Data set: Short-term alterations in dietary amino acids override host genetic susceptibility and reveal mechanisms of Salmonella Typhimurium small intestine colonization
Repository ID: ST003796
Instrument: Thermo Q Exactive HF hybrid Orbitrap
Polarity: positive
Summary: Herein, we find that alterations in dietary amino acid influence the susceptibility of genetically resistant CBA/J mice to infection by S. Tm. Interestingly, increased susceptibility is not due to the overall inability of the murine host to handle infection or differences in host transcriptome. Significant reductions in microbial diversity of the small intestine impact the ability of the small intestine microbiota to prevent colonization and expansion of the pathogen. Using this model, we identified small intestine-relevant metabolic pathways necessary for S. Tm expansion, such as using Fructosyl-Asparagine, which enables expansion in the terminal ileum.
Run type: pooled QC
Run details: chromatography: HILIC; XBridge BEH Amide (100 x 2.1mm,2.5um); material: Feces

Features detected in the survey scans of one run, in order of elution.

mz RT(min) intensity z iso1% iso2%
509.2716 8.21 8.3e5 - - -
380.1244 8.21 4.2e5 - - -
716.3202 8.21 3.9e5 1 39 -
735.2526 8.22 6.2e5 1 29 -
345.1768 8.22 5.6e5 - - -
465.2082 8.22 4.9e5 1 29 -
505.3110 8.22 4.1e5 2 52 -
374.1656 8.22 2.7e6 1 16 -
195.0864 8.22 1.3e6 - - -
357.1390 8.22 1.0e6 1 16 -
501.1940 8.22 6.0e5 - - -
81.0340 8.22 4.3e5 - - -
379.1208 8.23 3.1e6 - - -
263.1239 8.23 4.7e5 - - -
709.3514 8.23 9.0e5 - - -
365.1741 8.23 5.2e5 - - -
460.3129 8.23 5.0e5 1 21 -
678.3818 8.24 6.6e5 1 50 -
536.2186 8.24 2.1e6 1 27 7
179.1027 8.24 8.1e5 - - -
288.2280 8.25 2.2e6 1 16 -
310.0954 8.25 1.2e6 1 13 -
721.2371 8.25 5.7e5 1 30 -
109.0284 8.25 5.3e5 - - -
144.6178 8.25 1.6e6 - - -
97.0286 8.25 1.2e6 - - -
302.1710 8.25 7.4e5 - - -
308.0910 8.26 9.9e5 1 10 -
127.0390 8.26 9.2e5 - - -
362.1553 8.26 4.9e5 - - -
163.0601 8.26 4.6e5 - - -
522.2030 8.26 1.9e6 1 19 5
545.3044 8.26 1.6e6 1 26 -
446.2975 8.26 7.4e5 1 22 -
663.8635 8.26 7.1e5 2 76 -
488.3072 8.26 6.4e5 1 25 -
532.2882 8.27 2.7e6 1 28 -
216.0633 8.27 2.7e6 1 7 -
85.0289 8.27 1.9e6 1 4 -
385.2556 8.27 8.1e5 - - -
389.2503 8.27 7.5e5 1 24 -
540.3141 8.27 4.7e5 1 24 -
144.0656 8.27 1.9e6 - - -
145.0496 8.27 1.6e6 1 10 -
202.0686 8.27 1.6e6 - - -
415.1820 8.27 4.1e5 - - -
97.0286 8.28 1.2e6 1 9 -
238.1550 8.28 8.4e5 1 16 -
516.3144 8.28 7.3e5 1 25 -
416.2869 8.28 5.0e5 - - -
686.2630 8.28 4.1e5 1 35 -
317.2183 8.28 3.0e6 1 16 -
501.3143 8.28 5.4e5 1 40 -
617.3619 8.28 4.9e5 - - -
434.2398 8.28 4.6e5 - - -
270.1642 8.28 4.6e5 - - -
545.3292 8.28 4.4e5 1 26 -
345.2244 8.29 2.2e6 1 17 -
414.2710 8.29 7.1e5 1 25 -
375.1883 8.29 6.3e5 1 18 -
301.1507 8.29 5.7e5 - - -
219.1340 8.30 1.7e6 1 10 -
177.0871 8.31 1.5e6 1 8 -
373.2558 8.31 4.2e5 - - -
151.6256 8.32 1.5e6 - - -
445.7820 8.32 7.1e5 1 19 -
306.1294 8.32 5.7e5 - - -
251.0696 8.32 9.2e5 1 10 -
131.1291 8.32 8.7e5 - - -
383.2036 8.32 8.1e5 1 18 -
402.2711 8.32 5.9e5 - - -
453.2456 8.33 8.2e5 1 24 -
417.2457 8.33 7.5e5 1 20 -
371.2400 8.33 5.7e5 1 18 -
410.1651 8.33 5.3e5 - - -
388.2551 8.33 4.2e5 - - -
474.2921 8.33 7.7e5 1 23 -
456.2079 8.33 5.3e5 - - -
454.2750 8.33 4.4e5 2 54 -
732.3378 8.34 2.1e6 2 96 -
205.0820 8.34 1.9e6 1 9 -
155.0928 8.34 1.6e6 - - -
708.8780 8.34 1.1e6 2 70 -
908.4470 8.34 9.2e5 1 45 -
388.1823 8.34 7.2e5 1 20 -
541.1556 8.34 5.8e5 - - -
131.1291 8.34 1.8e6 - - -
340.1979 8.34 1.6e6 - - -
347.1560 8.34 1.1e6 - - -
137.6100 8.34 7.4e5 - - -
249.1081 8.35 1.8e6 - - -
304.1003 8.35 9.2e5 1 13 -
318.1297 8.35 6.0e5 1 12 -
110.0712 8.35 4.8e5 - - -
231.0976 8.35 2.3e6 1 11 -
501.3391 8.35 4.0e5 1 24 -
531.3502 8.35 3.8e5 1 30 -
277.1030 8.36 1.9e6 1 11 -
259.0925 8.36 4.6e5 - - -
131.1292 8.36 2.0e6 1 7 -
151.6170 8.38 8.0e5 - - -
151.6147 8.38 4.4e5 - - -
134.0447 8.39 1.9e6 - - -
187.1442 8.39 2.0e6 - - -
564.3335 8.39 5.9e5 2 53 -
365.1053 8.40 1.8e6 - - -
354.2135 8.40 1.0e6 1 20 -
428.2182 8.40 6.8e5 1 17 -
325.1128 8.40 1.1e6 - - -
403.1937 8.40 9.2e5 1 15 -
365.2393 8.40 7.5e5 1 21 -
707.2211 8.40 7.1e5 1 38 -
397.2194 8.40 8.3e5 - - -
375.2235 8.41 1.1e6 - - -
342.1393 8.41 4.1e5 - - -
243.1703 8.41 1.9e6 - - -
558.3609 8.41 1.1e6 - - -
310.0961 8.41 9.9e5 - - -
515.3305 8.41 6.4e5 1 31 30
473.3082 8.41 5.8e5 1 26 -
362.1554 8.41 5.1e5 - - -
434.1880 8.41 4.5e5 - - -
376.1712 8.41 4.1e5 - - -
152.1243 8.42 1.9e6 - - -
116.0341 8.42 1.9e6 - - -
317.1455 8.42 7.9e5 - - -
400.7712 8.42 7.3e5 2 40 -
152.0999 8.42 5.9e5 - - -
333.1400 8.42 5.1e5 - - -
721.2370 8.42 7.9e5 - - -
230.1136 8.42 5.2e5 - - -
600.3720 8.43 5.2e5 - - -
235.0927 8.43 4.5e5 - - -
186.0874 8.43 7.2e5 - - -
589.3556 8.43 6.6e5 - - -
357.1390 8.43 5.7e5 - - -
403.2299 8.43 5.7e5 1 21 -
151.1538 8.43 4.4e5 - - -
128.6228 8.43 4.1e5 - - -
375.2351 8.43 3.8e5 - - -
195.0864 8.44 8.1e5 - - -
374.2395 8.44 2.0e6 - - -
331.2339 8.45 2.4e6 1 15 -
374.1655 8.45 2.0e6 1 17 -
361.2443 8.45 1.7e6 1 22 -
379.1203 8.45 1.2e6 1 21 -
389.2391 8.45 8.2e5 - - -
715.4085 8.45 7.4e5 1 37 -
278.1345 8.45 6.7e5 1 21 -
405.1615 8.45 4.8e5 1 26 -
258.1687 8.45 4.7e5 - - -
474.2671 8.45 3.8e5 - - -
246.0973 8.45 1.5e6 1 14 -
560.8636 8.45 9.9e5 2 72 -
235.1006 8.45 7.6e5 1 13 -
735.2530 8.45 7.3e5 - - -
480.2815 8.45 5.8e5 3 83 -
287.1350 8.46 1.1e6 1 15 -
187.0714 8.46 9.9e5 - - -
428.2868 8.46 6.0e5 - - -
536.2186 8.46 4.9e5 - - -
373.1717 8.46 4.1e5 - - -
253.1111 8.46 9.1e5 - - -
184.1082 8.46 5.8e5 - - -
74.0236 8.47 2.1e6 - - -
238.0380 8.47 6.6e5 - - -
402.2462 8.47 5.8e5 1 20 -
216.0868 8.47 3.8e5 - - -
151.6197 8.47 6.1e5 - - -
987.4831 8.48 2.0e6 2 106 -
348.1400 8.48 1.2e6 - - -
641.3674 8.48 1.1e6 2 64 -
356.1927 8.48 9.5e5 1 21 -
284.1229 8.48 9.3e5 - - -
319.1612 8.48 5.8e5 - - -
361.1716 8.48 4.4e5 - - -
345.2496 8.48 2.5e6 1 16 -
329.1567 8.48 1.1e6 - - -
363.1873 8.48 8.3e5 1 20 -
322.1608 8.49 4.6e5 1 18 -
317.2183 8.49 2.5e6 1 16 -
400.9087 8.49 1.0e6 - - -
351.1582 8.49 5.3e5 - - -
417.2457 8.50 1.9e6 - - -
575.2811 8.50 5.0e5 2 69 -
469.2406 8.50 4.1e5 - - -
427.9138 8.50 4.0e5 - - -
389.2509 8.50 4.5e5 1 27 -
345.2245 8.51 8.4e5 1 14 -
312.1665 8.51 5.4e5 - - -
488.2830 8.51 4.6e5 1 25 -
198.0874 8.51 4.4e5 - - -
332.1452 8.51 4.0e5 - - -
630.3822 8.52 5.6e5 1 34 -
446.2973 8.52 5.0e5 1 32 -
287.1172 8.52 4.8e5 - - -
398.2033 8.52 4.1e5 - - -
446.1518 8.53 5.1e5 - - -
548.2830 8.53 3.9e5 - - -
458.2974 8.53 4.3e5 - - -
326.1823 8.54 6.7e5 - - -
383.2036 8.54 5.2e5 - - -
305.1454 8.54 4.6e5 - - -
343.1725 8.54 9.4e5 1 14 -
571.3201 8.54 8.3e5 1 28 -
475.2410 8.54 8.0e5 1 26 -
145.1195 8.54 6.0e5 - - -
343.2340 8.54 5.9e5 1 17 -
520.8396 8.54 5.3e5 2 47 -
441.2087 8.54 4.7e5 - - -
384.1876 8.55 1.5e6 - - -
163.0714 8.55 9.9e5 - - -
289.2317 8.55 3.8e5 - - -
306.1593 8.55 1.1e6 1 14 -
278.1533 8.56 9.9e5 - - -
288.2281 8.56 2.7e6 - - -
439.2243 8.56 2.5e6 2 46 -
401.7371 8.56 9.5e5 2 39 -
462.2195 8.56 8.6e5 1 25 -
878.4441 8.56 7.1e5 - - -
517.3118 8.56 5.2e5 2 55 -
207.0977 8.57 2.2e6 - - -
118.0862 8.57 8.5e5 - - -
319.1501 8.57 7.8e5 - - -
490.2871 8.57 3.8e5 1 21 -
471.2926 8.57 3.9e5 1 22 -
877.4412 8.58 1.3e6 - - -
585.3304 8.58 9.3e5 2 57 -
802.4669 8.58 7.9e5 1 41 15
408.2243 8.58 1.8e6 1 17 -
346.1719 8.58 7.5e5 1 16 -
331.1611 8.58 6.2e5 - - -
854.4038 8.58 5.4e5 - - -
799.0240 8.58 4.0e5 - - -
797.6874 8.59 1.9e6 1 54 -
473.2830 8.59 1.5e6 - - -
225.1235 8.60 3.1e6 1 12 -
206.1521 8.60 2.6e6 2 23 -
174.0762 8.60 2.2e6 1 8 -
347.2289 8.60 1.4e6 1 17 -
255.1339 8.60 6.2e5 1 16 -
216.1470 8.60 8.0e5 2 20 -
334.1244 8.60 6.5e5 1 15 -
446.2594 8.60 5.3e5 1 23 -
798.0216 8.61 2.8e6 - - -
798.3557 8.61 1.8e6 - - -
451.2298 8.61 3.8e5 1 36 -
86.0969 8.61 3.0e6 - - -
389.2392 8.61 1.2e6 1 19 -
248.1242 8.61 1.2e6 - - -
240.0979 8.61 4.6e5 - - -
103.1231 8.62 1.6e6 - - -
235.0926 8.62 1.0e6 - - -
488.3078 8.62 3.9e5 - - -
170.0925 8.62 9.3e5 - - -
234.1083 8.63 2.3e6 1 9 -
599.2909 8.63 6.7e5 2 54 -
203.1392 8.63 6.5e5 - - -
204.0980 8.63 6.2e5 - - -
332.1562 8.64 1.2e6 1 13 -
190.0823 8.64 8.8e5 - - -
617.3618 8.64 6.5e5 1 29 -
375.2344 8.64 1.1e6 1 19 -
591.2737 8.64 4.3e5 1 28 -
440.2263 8.64 4.3e5 - - -
388.2553 8.65 1.8e6 1 14 -
259.1289 8.65 9.8e5 1 12 -
372.1877 8.65 8.1e5 - - -
174.1602 8.65 4.6e5 - - -
474.2901 8.65 4.1e5 - - -
301.1507 8.65 3.9e5 - - -
394.7425 8.66 1.6e6 2 45 -
239.1502 8.66 4.9e5 - - -
728.3403 8.66 4.4e5 2 67 -
374.2385 8.66 2.6e6 - - -
402.2467 8.66 8.8e5 1 19 -
460.2762 8.66 7.8e5 1 30 -
358.1720 8.67 8.5e5 - - -
416.2616 8.67 2.7e6 1 19 -
262.1034 8.67 1.4e6 1 12 -
402.2708 8.67 1.2e6 1 22 -
319.1401 8.67 9.2e5 - - -
592.3123 8.67 7.8e5 1 33 -
259.0860 8.68 5.0e5 - - -
260.1969 8.68 2.5e6 1 17 -
349.1604 8.68 4.0e5 - - -
338.1821 8.69 2.7e6 1 18 4
369.2495 8.69 8.9e5 1 23 -
185.1286 8.69 8.3e5 - - -
287.1349 8.70 6.4e5 - - -
356.1927 8.70 1.3e6 1 15 -
247.1846 8.70 1.0e6 - - -
189.1347 8.70 9.8e5 - - -
345.2244 8.70 9.0e5 1 14 -
426.2094 8.71 1.7e6 1 19 -
788.3420 8.71 4.0e5 - - -
269.1132 8.71 7.1e5 1 14 -
417.2454 8.71 4.8e5 - - -
317.2183 8.72 3.1e6 1 15 -
404.2504 8.72 3.8e5 1 20 -
126.0913 8.72 5.9e5 - - -
188.1394 8.72 4.9e5 - - -
253.0931 8.73 5.0e5 - - -
572.3406 8.73 4.0e5 2 63 -
143.1180 8.73 3.8e5 - - -
161.1285 8.73 2.1e6 1 7 -
130.0863 8.73 5.5e5 - - -
625.8221 8.73 5.1e5 - - -
409.2444 8.73 4.6e5 1 24 -
530.3046 8.75 1.2e6 1 33 8
331.2087 8.75 6.9e5 1 14 -
299.0850 8.75 6.2e5 1 13 -
341.1820 8.75 4.4e5 - - -
310.0961 8.75 4.3e5 - - -
423.2235 8.75 3.9e5 - - -
351.1761 8.75 1.3e6 - - -
278.1532 8.75 1.1e6 1 15 6
553.1987 8.75 8.6e5 1 29 -
306.1295 8.75 5.6e5 1 13 15
265.1295 8.76 4.3e5 - - -
375.2237 8.77 5.6e5 - - -
445.2764 8.77 4.2e5 - - -
217.0820 8.77 4.4e5 - - -
328.1059 8.78 2.0e6 - - -
337.1439 8.78 9.7e5 1 13 -
566.2572 8.78 4.1e5 2 53 -
276.1191 8.78 2.6e6 1 16 -
304.1503 8.78 2.3e6 1 14 -
163.0714 8.78 9.1e5 1 6 -
235.0926 8.78 7.8e5 1 11 -
315.1661 8.78 5.8e5 1 13 -
873.4136 8.78 5.1e5 3 170 -
309.1292 8.78 6.3e5 - - -
375.1989 8.78 3.9e5 1 24 -
84.0448 8.78 3.8e5 - - -
118.0862 8.79 7.2e5 - - -
308.0910 8.79 2.9e6 1 11 -
205.0821 8.80 2.1e6 1 9 -
204.0980 8.80 1.4e6 1 10 -
365.1819 8.80 9.8e5 1 19 -
326.1823 8.80 9.8e5 - - -
312.1664 8.80 3.8e5 - - -
310.1760 8.81 1.5e6 - - -
304.1616 8.81 1.2e6 1 10 -
571.3450 8.81 7.1e5 - - -
272.1353 8.82 2.0e6 1 12 -
347.2289 8.82 1.5e6 1 18 -
275.1909 8.82 9.2e5 1 10 -
564.3140 8.82 9.2e5 1 28 -
331.2339 8.82 9.1e5 1 20 -
528.2565 8.82 4.0e5 2 42 -
527.7531 8.83 7.2e5 1 24 -
360.1500 8.84 3.1e6 1 14 -
234.1085 8.84 1.5e6 1 10 -
347.1925 8.84 5.7e5 - - -
375.2441 8.84 4.0e5 - - -
415.1937 8.85 1.2e6 1 20 -
249.1082 8.85 1.1e6 1 14 -
293.1343 8.85 5.1e5 1 16 -
374.2397 8.86 3.0e6 - - -
259.1402 8.87 1.4e6 - - -
442.1921 8.87 1.2e6 - - -
347.1561 8.87 9.3e5 - - -
258.1087 8.87 6.9e5 1 12 -
444.2587 8.87 5.2e5 1 15 -
257.1244 8.87 4.8e5 - - -
556.2363 8.87 9.4e5 1 33 -
389.2392 8.87 9.3e5 1 20 -
871.9463 8.87 6.6e5 - - -
373.2445 8.87 6.4e5 - - -
317.2184 8.89 2.6e6 1 14 -
434.2247 8.89 1.4e6 - - -
383.2037 8.89 7.8e5 1 20 -
872.4477 8.89 4.9e5 2 61 -
418.2655 8.89 1.1e6 - - -
343.1236 8.89 8.3e5 - - -
522.2031 8.90 3.1e6 1 24 6
527.1584 8.90 2.1e6 1 21 -
505.1764 8.90 7.2e5 - - -
406.1456 8.90 6.1e5 1 20 -
349.1903 8.90 5.9e5 1 14 -
325.1129 8.90 1.4e6 1 13 -
457.2406 8.90 5.7e5 1 23 -
472.2893 8.91 5.7e5 - - -
127.0390 8.91 4.6e5 - - -
189.1709 8.91 7.6e5 1 13 -
305.1456 8.91 7.3e5 1 15 -
97.0286 8.91 4.3e5 - - -
417.2708 8.92 6.0e5 - - -
85.0289 8.92 3.9e5 - - -
425.2395 8.92 5.9e5 1 33 -
72.0808 8.93 1.0e6 - - -
89.1077 8.93 4.9e5 - - -
663.3111 8.93 1.6e6 2 73 -
319.1248 8.93 6.2e5 - - -
531.3137 8.94 2.4e6 1 27 -
303.2028 8.94 1.7e6 1 14 -
389.1667 8.94 4.2e5 - - -
531.2889 8.94 5.6e5 - - -
586.8535 8.94 4.2e5 2 43 -
